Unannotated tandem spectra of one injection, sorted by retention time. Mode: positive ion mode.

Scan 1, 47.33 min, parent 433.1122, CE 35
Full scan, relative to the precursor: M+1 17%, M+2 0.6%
strong (>30%): 271.104

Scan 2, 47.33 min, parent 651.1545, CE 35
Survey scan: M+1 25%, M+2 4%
strong (>30%): 271.105 519.143
medium (5-30%): 433.171
weak (<5%): 565.129 403.177

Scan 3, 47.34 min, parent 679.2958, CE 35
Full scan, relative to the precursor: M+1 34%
strong (>30%): 522.208 643.278 647.375
medium (5-30%): 661.330 629.236 611.288 523.383
weak (<5%): 464.343 490.414 646.764 660.539 508.248 371.310 373.123 619.355

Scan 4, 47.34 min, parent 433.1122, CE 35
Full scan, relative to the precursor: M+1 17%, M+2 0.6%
strong (>30%): 271.147
medium (5-30%): 272.079

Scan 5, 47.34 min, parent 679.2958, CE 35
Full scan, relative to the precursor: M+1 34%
strong (>30%): 522.315 647.352 643.311 523.279
medium (5-30%): 661.344 644.310 648.339 629.284 662.342 464.300 490.261 630.370
weak (<5%): 611.288 508.211 371.295 373.179 526.294 491.369 619.310

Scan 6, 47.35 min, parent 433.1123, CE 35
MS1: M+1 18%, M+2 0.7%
strong (>30%): 271.079

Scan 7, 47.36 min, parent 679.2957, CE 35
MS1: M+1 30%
strong (>30%): 522.260 643.291 647.404
medium (5-30%): 661.273 629.243 523.292 611.364 490.240 464.357
weak (<5%): 646.712 508.297 371.235 619.387 526.142 373.141

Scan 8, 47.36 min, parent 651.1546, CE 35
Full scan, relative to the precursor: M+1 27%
strong (>30%): 271.086 519.209
medium (5-30%): 433.175
weak (<5%): 403.205 565.260

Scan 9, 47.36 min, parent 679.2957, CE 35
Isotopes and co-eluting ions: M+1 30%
strong (>30%): 522.264 643.289 647.339 523.283
medium (5-30%): 661.316 644.294 648.344 662.309 629.295 630.329 490.251 464.279
weak (<5%): 611.341 508.263 526.043 371.331 619.282 491.403 612.426 465.304 401.261 603.500

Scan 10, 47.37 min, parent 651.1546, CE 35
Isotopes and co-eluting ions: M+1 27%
strong (>30%): 271.099 519.118
medium (5-30%): 272.088 520.211 433.066
weak (<5%): 403.160 565.206

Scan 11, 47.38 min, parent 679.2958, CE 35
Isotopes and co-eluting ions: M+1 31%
strong (>30%): 522.266 643.281 647.358
medium (5-30%): 661.375 629.434 523.296 464.322
weak (<5%): 490.268 611.268 660.739 508.323 371.215 619.359

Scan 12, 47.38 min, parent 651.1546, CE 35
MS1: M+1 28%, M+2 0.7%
strong (>30%): 271.063 519.102
medium (5-30%): 433.185
weak (<5%): 403.260

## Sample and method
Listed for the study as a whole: Petroselinum crispum, blank sample
MS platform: LTQ-FT (Thermo Fisher Scientific)
Run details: tissue: shoot; cultivar: Paramount; treatment: cultivation shelf grown, 34S labeled; organism: Petroselinum crispum
Data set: LC-MS analysis of parsley
